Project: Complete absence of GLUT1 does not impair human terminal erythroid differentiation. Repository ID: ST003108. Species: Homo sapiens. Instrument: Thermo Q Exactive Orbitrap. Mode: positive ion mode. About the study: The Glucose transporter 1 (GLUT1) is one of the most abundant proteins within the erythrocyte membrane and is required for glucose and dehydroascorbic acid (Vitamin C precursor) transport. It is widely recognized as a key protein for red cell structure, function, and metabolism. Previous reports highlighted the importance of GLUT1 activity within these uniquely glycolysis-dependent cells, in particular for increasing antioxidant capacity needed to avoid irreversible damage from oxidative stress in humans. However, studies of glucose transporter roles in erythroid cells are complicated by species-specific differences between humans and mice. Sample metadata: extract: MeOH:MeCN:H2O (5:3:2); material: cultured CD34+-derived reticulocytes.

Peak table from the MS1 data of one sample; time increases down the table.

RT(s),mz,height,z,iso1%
183,127.1060,7.5e3,-,-
183,190.9667,7.3e3,-,-
183,257.1676,7.2e3,-,-
183,875.5558,6.4e3,-,-
183,130.0976,6.3e3,-,-
183,350.3260,6.1e3,-,-
183,242.2839,5.9e3,-,-
183,164.1182,5.5e3,-,-
183,98.0606,4.9e3,-,-
183,110.5221,3.3e4,-,-
183,249.1846,3.2e4,-,-
183,564.1961,2.5e4,1,49
183,356.2788,2.1e4,-,-
183,582.7380,1.5e4,-,-
183,174.1276,1.1e4,-,-
183,188.0923,8.3e3,-,-
184,97.0766,6.7e4,-,-
184,128.1183,4.7e4,-,-
184,75.0561,1.3e4,-,-
184,101.0670,1.2e4,-,-
184,94.0531,1.1e4,-,-
184,82.0658,1.1e4,-,-
184,167.0927,8.4e3,-,-
184,580.3604,2.2e4,1,33
184,184.1444,8.4e3,-,-
184,130.0864,7.7e3,-,-
184,304.8939,6.8e3,-,-
184,252.8760,6.7e3,-,-
184,196.0168,5.0e3,-,-
185,865.5275,1.1e4,1,72
186,115.0869,9.5e3,-,-
186,180.1242,7.5e3,-,-
186,196.8650,6.3e3,-,-
186,146.1176,6.2e3,-,-
186,445.1196,2.9e4,-,-
186,248.0587,1.5e4,-,-
186,864.5249,1.1e4,-,-
186,703.2133,6.2e3,-,-
186,835.6640,5.6e3,-,-
187,633.1494,1.1e5,1,50
187,371.1009,1.1e5,1,26
187,656.2253,8.5e4,1,56
187,223.0635,8.5e4,-,-
187,355.0695,4.5e4,-,-
187,649.1233,3.2e4,-,-
187,224.0628,1.1e4,-,-
187,84.0451,9.8e3,-,-
187,126.0663,8.6e3,-,-
187,666.6026,7.5e3,-,-
187,757.6202,6.3e3,-,-
187,790.6225,6.3e3,-,-
187,537.3394,6.0e3,-,-
187,433.2979,5.9e3,-,-
187,684.2026,5.8e3,-,-
187,728.5195,5.7e3,-,-
187,798.6301,6.2e3,-,-
188,270.2788,1.0e5,1,19
188,419.3513,2.6e4,-,-
188,110.5221,1.7e4,-,-
188,554.4620,1.5e4,-,-
188,129.0659,8.6e3,-,-
188,355.2816,7.4e3,-,-
188,427.2095,7.2e3,-,-
188,830.5661,7.1e3,-,-
188,304.8939,4.9e3,-,-
189,441.3333,3.5e4,1,32
189,906.4931,5.6e3,-,-
189,510.4359,1.8e4,-,-
189,788.5206,1.3e4,-,-
189,405.2275,8.4e3,-,-
189,429.2397,7.4e3,-,-
189,882.4895,7.2e3,-,-
189,148.0967,6.6e3,-,-
189,784.0751,5.0e3,-,-
190,298.3102,7.5e4,1,21
190,466.4099,1.6e4,-,-
190,449.2538,8.3e3,-,-
190,717.6353,6.2e3,-,-
190,227.1252,5.9e3,-,-
190,471.2365,5.6e3,-,-
191,256.2632,1.8e5,1,17
191,381.2971,3.8e4,-,-
191,422.3833,1.7e4,-,-
191,75.1006,8.2e3,-,-
191,793.5569,6.0e3,-,-
191,771.5713,5.8e3,-,-
191,281.1648,5.3e3,-,-
191,467.3492,1.3e4,-,-
191,642.5789,6.9e3,-,-
192,385.3460,3.8e4,-,-
192,367.3356,2.9e4,-,-
192,403.3567,2.2e4,-,-
192,445.3671,1.6e4,-,-
192,383.3128,1.3e4,-,-
192,378.3573,1.2e4,-,-
192,641.4783,6.3e3,-,-
193,139.0865,8.1e3,-,-
193,399.3078,7.6e3,-,-
193,875.5553,6.1e3,-,-
193,890.5392,6.0e3,-,-
193,190.0714,5.9e3,-,-
193,193.1311,5.8e3,-,-
193,955.5889,1.3e4,-,-
193,193.1083,8.5e3,-,-
193,364.3415,7.2e3,-,-
193,501.3756,7.0e3,-,-
194,267.1852,1.2e4,-,-
194,540.4463,1.0e4,-,-
194,566.3738,8.5e3,-,-
194,559.2880,7.7e3,-,-
194,515.2619,7.1e3,-,-
194,493.2799,6.8e3,-,-
194,82.0533,2.2e5,-,-
194,421.3784,1.1e4,-,-
194,102.0748,7.1e3,-,-
194,212.1361,5.4e3,-,-
195,284.2944,1.3e5,1,16
195,371.1623,1.5e4,-,-
195,647.3402,8.6e3,-,-
195,823.5429,5.8e3,-,-
195,603.5097,5.5e3,-,-
195,457.3494,1.3e4,-,-
195,603.3142,9.1e3,-,-
195,461.3709,7.7e3,-,-
195,213.1462,6.2e3,-,-
195,902.8154,5.5e3,-,-
196,431.3513,6.0e3,-,-
197,310.3100,2.5e4,-,-
197,82.0533,2.4e5,-,-
197,139.0502,8.0e3,-,-
197,93.0454,7.5e3,-,-
197,130.0863,5.9e3,-,-
198,776.2312,2.6e5,1,74
198,781.1861,4.6e4,1,71
198,804.2626,3.3e4,1,75
198,355.0695,2.4e4,-,-
198,797.1604,1.6e4,1,61
198,248.0586,8.4e3,-,-
198,122.0715,1.8e5,1,6
198,124.0507,7.5e4,-,-
198,148.0868,4.9e4,-,-
198,134.0712,3.5e4,-,-
198,202.1087,2.4e4,-,-
198,127.0867,1.8e4,-,-
198,281.0507,1.4e4,-,-
198,188.0928,1.2e4,-,-
198,156.0767,1.1e4,-,-
198,137.0903,9.6e3,-,-
198,136.0505,8.9e3,-,-
198,174.0899,8.8e3,-,-
198,150.0662,8.8e3,-,-
198,206.0667,8.7e3,-,-
198,142.0611,8.6e3,-,-
198,88.0957,8.1e3,-,-
198,131.0815,7.5e3,-,-
198,98.0606,6.9e3,-,-
198,220.1192,5.7e3,-,-
199,482.3236,3.1e4,1,21
199,215.0888,7.3e3,-,-
199,570.4567,6.8e3,-,-
199,882.4907,5.2e3,-,-
199,668.5940,2.7e4,-,-
199,504.3055,1.4e4,-,-
199,166.1338,9.4e3,-,-
200,126.1027,1.9e5,1,7
200,111.0920,1.8e5,-,-
200,98.0718,1.2e5,-,-
200,136.0869,1.1e5,-,-
200,110.0717,9.9e4,1,6
200,97.0766,9.6e4,-,-
200,128.1183,8.8e4,-,-
200,95.0610,8.3e4,-,-
200,70.0660,5.4e4,-,-
200,138.1025,4.8e4,-,-
200,565.3704,4.5e4,1,32
200,155.1290,4.3e4,-,-
200,121.0637,3.6e4,-,-
200,167.1291,3.5e4,-,-
200,150.1026,3.5e4,-,-
200,72.0452,2.5e4,-,-
200,84.0644,2.5e4,-,-
200,194.1399,2.4e4,-,-
200,123.0919,2.3e4,-,-
200,165.0771,2.2e4,-,-
200,154.0974,2.0e4,-,-
200,169.1447,1.9e4,-,-
200,86.0607,1.5e4,-,-
200,117.0662,1.5e4,-,-
200,84.0451,1.4e4,-,-
200,139.0978,1.4e4,-,-
200,154.1338,1.3e4,-,-
200,106.0404,1.3e4,-,-
200,115.0869,1.2e4,-,-
200,103.0871,1.2e4,-,-
200,588.4465,1.1e4,-,-
200,142.1338,1.0e4,-,-
200,73.0769,7.7e3,-,-
200,127.0503,7.0e3,-,-
200,154.1168,6.4e3,-,-
200,168.1131,6.2e3,-,-
200,96.0562,5.4e4,-,-
200,86.0437,3.7e4,-,-
200,74.0609,3.5e4,-,-
200,152.0818,3.4e4,-,-
200,543.3885,3.3e4,1,32
200,107.0608,3.2e4,-,-
200,100.0398,2.1e4,-,-
200,112.0635,1.8e4,-,-
200,164.1012,1.8e4,-,-
200,87.0560,1.7e4,-,-
200,139.0738,1.7e4,-,-
200,177.0770,1.4e4,-,-
200,79.0299,1.4e4,-,-
200,159.0665,1.0e4,-,-
200,79.0424,9.6e3,-,-
200,105.0452,9.5e3,-,-
200,150.0899,8.3e3,-,-
201,112.0509,2.9e4,-,-
201,84.0563,2.4e4,-,-
201,141.0851,2.0e4,-,-
201,197.1032,1.8e4,-,-
201,229.1365,7.6e3,-,-
201,161.0821,5.9e4,-,-
201,149.0822,3.3e4,-,-
201,177.1134,2.2e4,-,-
201,167.0927,2.0e4,-,-
201,200.0930,1.6e4,-,-
201,180.1242,1.4e4,-,-
201,191.0926,7.6e3,-,-
201,193.1448,7.6e3,-,-
201,139.0865,6.8e3,-,-
201,149.0947,5.6e3,-,-
202,112.0873,1.7e5,1,6
202,153.1134,8.9e4,-,-
202,99.0922,5.5e4,-,-
202,109.0764,5.4e4,-,-
202,151.0979,4.8e4,-,-
202,113.1077,4.8e4,-,-
202,140.1182,3.7e4,-,-
202,152.1182,2.9e4,-,-
202,125.1075,2.8e4,-,-
202,114.1029,2.2e4,-,-
202,90.0920,2.1e4,-,-
202,192.1242,1.8e4,-,-
202,179.1290,1.8e4,-,-
202,181.1446,1.5e4,-,-
202,178.1086,1.3e4,-,-
202,129.0660,1.3e4,-,-
202,208.1555,1.0e4,-,-
202,128.0819,9.3e3,-,-
202,121.0762,9.2e3,-,-
202,316.8477,8.5e3,-,-
202,775.5431,6.3e3,-,-
202,116.1437,3.5e4,-,-
202,646.6126,2.0e4,1,48
202,564.3653,1.4e4,-,-
202,802.5705,1.2e4,-,-
202,191.1280,1.0e4,-,-
202,103.1315,9.4e3,-,-
202,797.5272,6.5e3,-,-
202,586.3473,6.2e3,-,-
203,213.1095,9.6e4,1,10
203,135.0665,2.1e4,-,-
203,669.5978,1.4e4,-,-
203,164.1182,1.1e4,-,-
203,142.0975,1.0e4,-,-
203,190.1086,1.0e4,-,-
203,196.1555,9.8e3,-,-
203,139.1229,9.0e3,-,-
203,200.2007,8.0e3,-,-
203,173.0822,7.9e3,-,-
203,666.6023,6.0e3,-,-
203,243.1352,5.7e3,-,-
203,87.0924,1.8e5,-,-
203,137.0821,6.8e4,-,-
203,68.0504,4.5e4,-,-
203,101.1078,2.5e4,-,-
203,115.0505,1.9e4,-,-
203,114.0747,1.6e4,-,-
203,82.0658,1.6e4,-,-
203,94.0531,1.5e4,-,-
203,75.0561,1.4e4,-,-
203,112.0954,1.3e4,-,-
203,114.0665,1.3e4,-,-
203,126.0663,1.3e4,-,-
203,153.0895,9.6e3,-,-
203,176.1056,9.1e3,-,-
203,115.5740,8.8e3,-,-
203,86.0374,8.1e3,-,-
204,135.0791,3.6e4,-,-
204,123.0555,1.9e4,-,-
204,137.1073,8.8e3,-,-
204,147.9773,7.4e3,-,-
204,227.1251,6.3e3,-,-
204,284.2945,1.9e4,-,-
205,257.1356,4.6e3,-,-
205,663.4529,3.6e4,1,45
205,708.5108,3.2e4,1,49
205,685.4348,2.9e4,1,57
205,680.4795,2.6e4,1,52
205,255.0584,1.4e4,-,-
205,842.5227,9.4e3,-,-
205,355.2814,6.7e3,-,-
205,350.3262,6.3e3,-,-
206,955.5894,2.1e4,1,47
206,950.6340,1.8e4,-,-
206,140.9035,1.4e4,-,-
206,186.9809,6.3e3,-,-
206,193.1310,6.2e3,-,-
206,284.9100,6.1e3,-,-
206,326.8764,9.8e3,-,-
206,196.8650,9.2e3,-,-
206,256.8205,5.0e3,-,-
207,76.0401,2.6e4,-,-
207,742.5682,1.7e4,-,-
207,101.0351,1.0e4,-,-
207,344.0585,8.8e3,-,-
207,252.8760,7.8e3,-,-
207,98.9193,7.6e3,-,-
207,430.9133,7.2e3,-,-
207,409.3307,1.1e4,-,-
207,783.0668,8.5e3,-,-
208,298.3101,4.2e4,-,-
208,442.3887,2.0e4,-,-
208,447.3442,1.8e4,-,-
208,421.3784,1.3e4,-,-
208,185.1146,1.1e4,-,-
208,385.1778,7.5e3,-,-
208,132.0032,7.3e3,-,-
208,243.9414,7.2e3,-,-
208,420.8845,6.8e3,-,-
208,139.0865,6.3e3,-,-
208,698.5404,1.6e4,-,-
208,167.1178,4.5e3,-,-
209,254.1567,1.5e4,-,-
209,270.2789,1.0e4,-,-
209,222.1124,7.6e3,-,-
209,224.9882,6.3e3,-,-
209,139.0502,5.7e3,-,-
209,399.3079,6.3e3,-,-
210,654.5143,1.7e4,-,-
210,227.9547,8.9e3,-,-
210,536.5034,6.6e3,-,-
210,579.3840,6.5e3,-,-
210,172.1525,6.3e3,-,-
210,148.0967,6.2e3,-,-
210,225.1347,5.9e3,-,-
210,702.5422,5.8e3,-,-
210,433.2980,5.8e3,-,-
210,718.5365,4.9e3,-,-
211,312.3257,4.7e4,-,-
211,456.3678,2.4e4,-,-
211,461.3234,2.3e4,-,-
211,439.3413,1.6e4,-,-
211,484.3991,1.6e4,-,-
211,558.4853,8.8e3,-,-
211,301.1407,8.4e3,-,-
211,675.5162,1.9e4,-,-
211,841.5287,1.2e4,-,-
211,820.6171,8.4e3,-,-
211,844.6177,7.9e3,-,-
211,110.5221,5.6e3,-,-
212,496.3392,1.9e4,1,33
212,578.3805,1.8e4,-,-
212,610.4881,1.4e4,-,-
212,518.3214,1.1e4,-,-
212,199.0938,9.6e3,-,-
212,755.5379,9.5e3,-,-
212,830.5664,9.5e3,-,-
212,797.5853,8.6e3,-,-
212,267.1564,7.4e3,-,-
212,767.5739,7.1e3,-,-
212,771.6063,6.8e3,-,-
212,704.2113,6.1e3,-,-
212,759.2211,5.9e3,-,-
212,233.1146,2.0e4,-,-
212,383.3303,1.2e4,-,-
212,601.4861,1.0e4,-,-
212,600.3627,9.0e3,-,-
212,103.0871,8.9e3,-,-
212,835.6006,8.7e3,-,-
212,807.6307,8.1e3,-,-
212,153.0896,7.1e3,-,-
212,799.5426,6.8e3,-,-
212,146.1175,6.7e3,-,-
212,281.1648,6.3e3,-,-
212,809.6521,5.9e3,-,-
212,135.1168,5.2e3,-,-
213,86.0437,3.1e4,-,-
213,156.0768,9.1e3,-,-
213,106.0404,8.5e3,-,-
213,786.6532,6.6e3,-,-
213,447.3440,2.6e4,-,-
213,442.3885,2.0e4,-,-
213,121.0763,9.7e3,-,-
213,212.0528,7.9e3,-,-
213,717.6356,7.6e3,-,-
213,316.8476,7.5e3,-,-
213,745.5904,7.1e3,-,-
213,538.1626,7.1e3,-,-
